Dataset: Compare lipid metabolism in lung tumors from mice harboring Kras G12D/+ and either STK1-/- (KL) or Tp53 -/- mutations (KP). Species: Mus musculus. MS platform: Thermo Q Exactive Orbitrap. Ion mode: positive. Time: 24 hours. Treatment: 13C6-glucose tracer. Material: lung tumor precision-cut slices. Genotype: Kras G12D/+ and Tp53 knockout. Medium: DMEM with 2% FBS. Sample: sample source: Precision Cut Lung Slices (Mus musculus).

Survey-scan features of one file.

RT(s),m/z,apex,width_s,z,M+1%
680,563.539,8.4e5,10,-,-
680,666.524,8.1e5,3,-,-
681,716.522,8.7e6,6,1,39
681,790.549,7.9e6,9,1,64
681,662.511,6.2e6,6,1,40
681,765.574,5.8e6,6,1,65
681,795.583,2.8e6,5,1,49
681,719.532,1.5e6,5,1,55
681,1648.078,1.2e6,8,-,-
681,1617.098,8.0e5,7,1,89
681,913.579,5.6e6,7,-,-
681,656.560,4.3e6,6,1,45
681,799.547,3.6e6,5,1,50
681,769.586,3.1e6,8,-,-
681,916.589,2.1e6,5,1,41
681,802.557,1.9e6,5,-,-
681,1026.693,1.5e6,5,1,53
681,1601.081,1.1e6,7,-,-
681,1505.078,1.0e6,6,1,104
681,1611.085,9.9e5,4,-,-
681,620.591,9.7e5,11,-,-
681,1471.105,9.5e5,4,1,87
681,1651.092,9.1e5,15,-,-
681,1532.089,9.0e5,3,-,-
681,1587.084,8.7e5,5,1,133
681,935.623,8.2e5,5,-,-
681,1511.100,8.0e5,5,1,88
682,1487.078,2.3e6,5,1,72
682,933.616,2.3e6,6,-,-
682,1484.067,2.0e6,5,1,94
682,1624.078,1.6e6,8,1,110
682,739.500,1.4e6,5,-,-
682,1434.052,1.0e6,7,-,-
682,814.579,8.2e5,2,-,-
682,1463.078,5.8e6,6,1,68
682,747.594,4.6e6,7,1,27
682,834.525,2.8e6,9,-,-
683,1460.068,5.5e6,6,1,90
683,796.548,1.5e6,5,1,60
683,1166.313,1.1e6,4,2,78
683,1542.072,1.1e6,3,1,80
683,753.573,8.0e6,5,-,-
683,752.519,4.8e6,8,-,-
683,736.583,1.6e6,4,-,-
683,694.479,1.2e6,6,1,49
683,755.579,1.2e6,3,1,45
683,824.750,1.1e6,19,-,-
683,671.551,1.0e6,4,-,-
683,672.554,9.4e5,6,-,-
683,675.564,8.0e5,5,-,-
684,712.491,5.6e6,6,1,43
684,691.501,4.1e6,6,1,52
684,715.501,2.8e6,4,1,42
684,886.785,2.5e6,16,-,-
684,667.537,1.9e6,5,-,-
684,547.472,1.5e6,9,-,-
684,825.692,1.4e6,8,1,66
684,1600.078,1.3e6,6,-,-
684,814.592,1.1e6,6,1,61
684,824.581,8.5e5,13,-,-
684,785.605,4.5e6,5,1,46
684,768.581,3.3e6,9,-,-
684,668.541,1.7e6,5,1,55
684,594.544,1.6e6,6,1,39
684,835.529,1.4e6,11,-,-
684,772.547,1.0e6,7,1,57
684,673.556,8.2e5,4,-,-
685,591.534,3.6e6,5,1,38
685,971.788,2.4e6,23,-,-
685,753.523,2.1e6,8,-,-
685,927.810,1.9e6,9,-,-
685,923.637,1.3e6,5,-,-
685,738.542,1.2e6,6,-,-
685,1620.110,8.5e5,10,-,-
685,823.747,4.8e6,18,-,-
685,784.584,1.9e6,4,1,53
685,1534.084,1.2e6,7,1,106
685,540.534,8.6e5,4,-,-
686,952.823,8.8e5,6,-,-
687,909.616,5.0e6,5,-,-
687,892.590,4.1e6,5,1,50
687,907.637,3.5e6,5,1,63
687,946.785,2.6e6,8,1,79
687,912.625,1.1e6,7,-,-
687,842.590,9.6e5,5,-,-
687,867.816,2.1e6,12,1,76
687,818.593,1.5e6,4,1,44
687,516.426,1.1e6,4,-,-
687,826.535,8.9e5,5,-,-
688,746.532,5.0e6,8,1,41
688,765.516,4.4e6,5,1,51
688,944.769,1.5e6,9,1,79
688,728.571,1.5e6,6,-,-
688,729.574,1.4e6,6,-,-
688,1510.083,1.3e6,11,-,-
688,564.429,1.1e6,4,-,-
688,672.540,1.1e6,4,-,-
688,1255.788,1.0e6,6,1,59
688,743.542,9.7e5,6,-,-
688,1448.068,9.2e5,6,1,100
688,781.571,4.4e6,13,1,45
688,646.581,3.8e6,7,1,55
688,835.621,2.5e6,4,1,40
688,894.598,1.8e6,6,1,63
688,689.531,1.6e6,6,-,-
688,691.574,1.6e6,4,-,-
688,914.583,1.0e6,3,-,-
688,802.535,9.8e5,10,-,-
688,1588.116,9.0e5,7,-,-
688,589.555,8.2e5,7,-,-
689,881.577,2.7e6,4,1,50
689,897.584,2.4e6,4,1,47
689,637.555,2.1e6,4,1,41
689,540.498,1.2e6,6,1,32
689,842.572,1.2e6,7,-,-
689,749.551,1.1e6,7,-,-
689,1482.123,8.8e5,3,-,-
689,765.583,8.6e5,3,-,-
689,1512.097,2.8e6,5,1,101
689,777.546,1.7e6,8,-,-
689,641.550,1.2e6,5,1,55
689,1511.086,1.1e6,8,-,-
689,531.462,9.8e5,19,-,-
689,642.516,9.3e5,4,-,-
689,876.680,8.3e5,3,-,-
689,669.517,8.1e5,7,-,-
690,688.527,3.6e6,9,-,-
690,740.513,2.2e6,5,-,-
690,742.519,1.8e6,5,-,-
690,1477.092,1.4e6,5,1,109
690,1507.121,1.1e6,4,1,115
690,864.639,1.1e6,4,-,-
690,850.558,8.4e5,10,-,-
690,1483.120,6.0e6,5,1,99
690,639.506,2.3e6,6,1,46
690,873.584,2.2e6,5,1,50
690,1426.133,2.1e6,2,-,-
690,748.549,1.8e6,10,-,-
690,643.519,1.3e6,5,-,-
690,727.653,1.2e6,4,-,-
690,1474.083,1.2e6,3,1,101
690,826.558,1.1e6,18,-,-
690,831.590,1.0e6,7,-,-
690,1591.127,9.4e5,6,1,89
690,1480.112,9.2e5,4,-,-
691,709.593,6.9e6,4,1,49
691,717.620,6.9e6,5,1,36
691,681.523,5.9e6,5,1,50
691,1433.104,4.8e6,4,1,76
691,636.496,4.6e6,4,1,32
691,641.513,2.0e6,4,-,-
691,1567.125,1.7e6,5,1,62
691,729.660,8.9e5,2,-,-
691,685.565,8.9e5,5,-,-
691,1416.174,8.8e5,3,-,-
691,717.515,4.0e6,6,-,-
691,1486.130,3.9e6,4,1,65
691,613.555,2.6e6,5,1,43
691,712.526,2.4e6,4,1,48
691,721.632,1.1e6,3,1,60
691,644.523,1.0e6,4,-,-
691,870.598,9.5e5,6,-,-
691,1534.141,9.0e5,3,-,-
691,1561.150,8.0e5,2,-,-
692,1511.135,4.6e6,4,1,79
692,690.544,4.3e6,7,1,52
692,1564.114,2.2e6,8,1,67
692,723.640,1.2e6,3,-,-
692,776.579,1.1e6,5,-,-
692,741.529,9.9e5,2,-,-
692,582.544,4.6e6,5,1,43
692,579.534,2.9e6,4,1,33
692,1265.844,1.2e6,3,-,-
692,779.589,1.1e6,6,-,-
692,1589.118,7.9e5,4,1,97
693,1420.142,6.4e6,4,1,72
693,661.527,5.0e6,5,1,51
693,882.606,3.4e6,5,1,49
693,1469.109,2.7e6,6,-,-
693,1560.098,1.6e6,4,1,69
693,795.563,1.5e6,6,-,-
693,885.616,1.5e6,5,1,47
693,774.594,1.3e6,6,-,-
693,538.518,7.9e5,3,-,-
693,1462.084,6.4e6,8,1,103
693,1417.133,4.4e6,4,1,113
693,792.553,3.8e6,5,1,62
693,865.579,3.6e6,7,1,53
693,1467.100,2.9e6,7,-,-
693,793.596,2.5e6,4,1,69
693,1563.110,2.3e6,8,-,-
693,789.583,1.8e6,6,-,-
693,1436.196,1.5e6,3,-,-
693,1503.145,1.3e6,9,-,-
693,797.610,1.2e6,6,-,-
693,1480.145,1.1e6,5,-,-
693,1525.140,9.0e5,7,-,-
694,1486.083,8.7e6,6,1,94
694,1489.097,6.9e6,9,1,95
694,1436.070,2.8e6,5,1,82
694,791.590,2.2e6,6,-,-
694,682.561,2.0e6,6,1,64
694,792.593,1.9e6,4,-,-
694,790.586,1.8e6,3,-,-
694,1496.124,1.7e6,8,1,113
694,762.542,1.2e6,6,-,-
694,1505.149,9.6e5,3,-,-
694,737.641,5.7e6,8,-,-
694,700.573,4.2e6,6,1,46
694,688.581,3.1e6,6,1,64
694,1536.099,2.4e6,11,1,93
694,520.508,2.1e6,10,1,46
694,1453.204,1.6e6,4,-,-
694,1572.113,1.0e6,6,-,-
695,812.522,2.1e6,6,1,67
695,1450.195,2.1e6,6,1,75
695,868.589,1.8e6,6,-,-
695,815.532,1.0e6,5,-,-
695,795.603,1.8e6,6,1,53
695,1526.145,1.0e6,7,-,-
695,1520.081,9.1e5,8,-,-
696,1500.136,1.7e6,8,1,144
696,1454.098,1.4e6,5,-,-
696,1454.209,1.4e6,5,1,72
696,1622.128,9.1e5,3,-,-
696,834.583,7.2e6,11,-,-
696,933.625,2.1e6,5,1,57
696,658.575,2.0e6,6,-,-
696,1444.037,1.7e6,5,1,88
696,916.598,1.6e6,6,1,63
696,744.494,9.6e5,8,-,-
697,1500.094,1.4e6,7,-,-
697,670.480,1.4e6,6,-,-
697,1263.830,1.3e6,7,-,-
697,751.548,1.2e6,7,-,-
697,536.165,8.4e5,3,-,-
697,905.594,8.2e5,3,-,-
697,1529.161,8.0e5,5,-,-
698,768.553,8.2e6,6,1,43
698,1516.116,5.1e6,8,-,-
698,771.563,3.5e6,6,1,54
698,512.197,2.3e6,7,-,-
698,1453.094,1.8e6,5,-,-
698,1775.020,1.7e6,3,1,58
698,659.579,1.4e6,4,-,-
698,765.584,1.3e6,7,-,-
698,1518.072,9.8e5,3,-,-
698,741.515,7.6e6,4,1,41
698,788.522,7.2e6,5,1,66
698,655.566,7.0e6,6,1,42
698,720.495,6.2e6,5,1,40
698,791.532,3.9e6,5,1,47
698,932.621,3.6e6,6,-,-
698,777.563,3.4e6,4,1,31
698,1496.086,3.2e6,4,1,90
698,915.595,2.6e6,5,-,-
698,935.632,1.8e6,6,-,-
698,768.593,1.5e6,6,-,-
698,769.597,1.5e6,5,-,-
698,814.984,1.4e6,5,2,137
698,771.604,1.2e6,5,-,-
698,1448.050,1.2e6,4,-,-
698,766.593,1.1e6,5,-,-
698,688.492,8.7e5,3,-,-
699,664.491,5.2e6,4,1,41
699,1512.099,3.4e6,6,1,119
699,888.013,2.1e6,7,2,107
699,1450.084,1.8e6,5,1,95
699,667.501,1.8e6,5,-,-
699,880.585,1.8e6,4,1,62
699,765.562,1.6e6,4,-,-
699,731.528,1.5e6,6,-,-
699,1502.146,1.4e6,3,-,-
699,1483.096,1.2e6,3,-,-
699,928.832,1.1e6,6,-,-
699,1477.097,1.1e6,8,-,-
699,1501.101,9.9e5,3,-,-
699,677.532,8.7e5,4,-,-
699,575.503,8.5e5,7,-,-
699,773.610,8.1e5,6,-,-
699,1488.096,6.2e6,9,-,-
699,794.590,4.7e6,4,1,49
699,736.583,4.5e6,3,1,58
699,641.303,3.3e6,4,1,39
699,800.610,2.7e6,5,-,-
699,726.507,1.6e6,6,-,-
699,818.569,1.3e6,7,-,-
699,1504.149,1.1e6,7,-,-
699,837.595,1.0e6,8,-,-
699,1264.833,9.1e5,13,-,-
700,768.535,2.8e6,5,-,-
700,947.788,1.9e6,7,-,-
700,678.543,1.6e6,4,-,-
700,971.789,1.1e6,5,-,-
700,973.738,8.1e5,3,-,-
700,740.558,6.1e6,4,1,48
700,1445.107,5.2e6,6,1,91
700,657.235,2.7e6,6,1,39
700,1580.111,2.4e6,5,1,67
700,1463.170,1.8e6,4,-,-
700,891.595,1.5e6,5,-,-
700,908.622,1.3e6,5,-,-
700,702.506,1.3e6,4,-,-
700,764.542,1.1e6,5,-,-
700,778.537,8.6e5,7,-,-
700,929.835,7.9e5,4,-,-
701,765.525,6.6e6,6,1,30
701,1521.136,1.5e6,7,-,-
701,542.541,1.2e6,3,-,-
701,634.575,1.2e6,5,-,-
701,1470.193,1.1e6,4,-,-
701,862.784,1.0e6,5,-,-
701,1466.181,1.0e6,2,-,-
701,1629.966,9.0e5,4,-,-
701,518.493,7.5e6,4,1,36
701,743.532,5.6e6,5,-,-
701,536.503,4.4e6,5,1,35
701,631.566,4.3e6,5,1,35
701,716.557,3.0e6,9,-,-
701,762.652,2.5e6,5,-,-
701,524.530,1.4e6,5,-,-
701,1428.042,1.3e6,4,1,89
701,903.810,1.1e6,6,-,-
701,788.559,9.5e5,3,-,-
702,714.542,4.1e6,6,1,41
702,763.658,2.4e6,5,-,-
702,672.495,2.0e6,5,-,-
702,1462.167,1.6e6,5,-,-
702,797.580,1.4e6,8,-,-
702,747.513,1.0e6,5,-,-
702,765.664,9.7e5,5,-,-
702,759.643,7.9e6,6,1,52
702,1522.104,7.3e6,7,1,102
702,1486.173,3.1e6,6,1,101
702,1435.119,2.4e6,5,1,111
703,755.629,8.7e6,6,1,64
703,1475.080,1.5e6,5,-,-
703,1472.068,1.4e6,13,1,103
703,753.623,6.2e6,6,1,77
703,673.498,8.7e5,4,-,-
704,1492.193,2.5e6,7,1,87
704,856.583,1.8e6,9,-,-
704,1572.119,9.4e5,4,-,-
704,1544.087,8.6e5,6,1,106
704,708.599,3.3e6,5,-,-
704,698.512,3.0e6,7,-,-
704,757.543,2.9e6,6,-,-
704,773.579,2.6e6,7,-,-
704,711.609,1.6e6,5,1,44
704,770.509,1.4e6,8,-,-
704,742.275,9.2e5,7,-,-
704,723.019,8.1e5,7,-,-
705,771.571,2.0e6,6,-,-
705,713.617,1.7e6,5,-,-
705,1487.085,1.7e6,4,-,-
705,975.820,1.1e6,7,-,-
705,746.511,1.7e6,10,-,-
705,699.537,1.6e6,6,-,-
705,717.630,1.4e6,6,-,-
705,857.588,1.3e6,5,-,-
705,1476.093,1.1e6,7,-,-
705,550.490,1.1e6,6,-,-
706,1422.052,8.5e6,5,1,78
706,703.549,1.8e6,6,-,-
706,859.594,1.4e6,9,-,-
706,862.785,1.4e6,5,-,-
706,717.561,1.1e6,4,-,-
706,902.807,4.1e6,6,1,21
706,867.816,3.7e6,6,-,-
706,822.600,2.8e6,5,1,47
706,715.622,2.6e6,7,-,-
706,702.545,1.6e6,7,-,-
706,774.583,1.5e6,6,-,-
706,887.788,1.2e6,13,-,-
706,700.540,1.2e6,8,-,-
706,540.534,9.3e5,4,-,-
707,693.516,7.5e6,6,1,40
707,951.819,1.6e6,3,-,-
707,701.543,1.5e6,7,-,-
707,874.785,1.5e6,6,1,76
707,928.831,1.2e6,4,-,-
707,770.569,3.1e6,7,-,-
707,897.773,3.0e6,5,1,35
707,926.807,2.6e6,4,-,-
707,686.556,1.8e6,4,-,-
707,974.816,1.7e6,7,-,-
707,856.774,1.2e6,7,-,-
708,840.573,6.5e6,12,1,50
708,766.573,4.2e6,5,1,74
708,906.790,3.4e6,7,-,-
708,920.769,3.2e6,5,-,-
708,868.820,2.4e6,6,-,-
708,768.553,2.0e6,4,1,68
708,886.785,1.7e6,7,-,-
708,847.757,1.1e6,8,-,-
708,1455.062,9.5e5,4,-,-
708,823.625,8.5e6,4,1,39
708,549.487,2.1e6,7,-,-
709,814.595,7.1e6,4,-,-
709,828.550,5.6e6,4,1,47
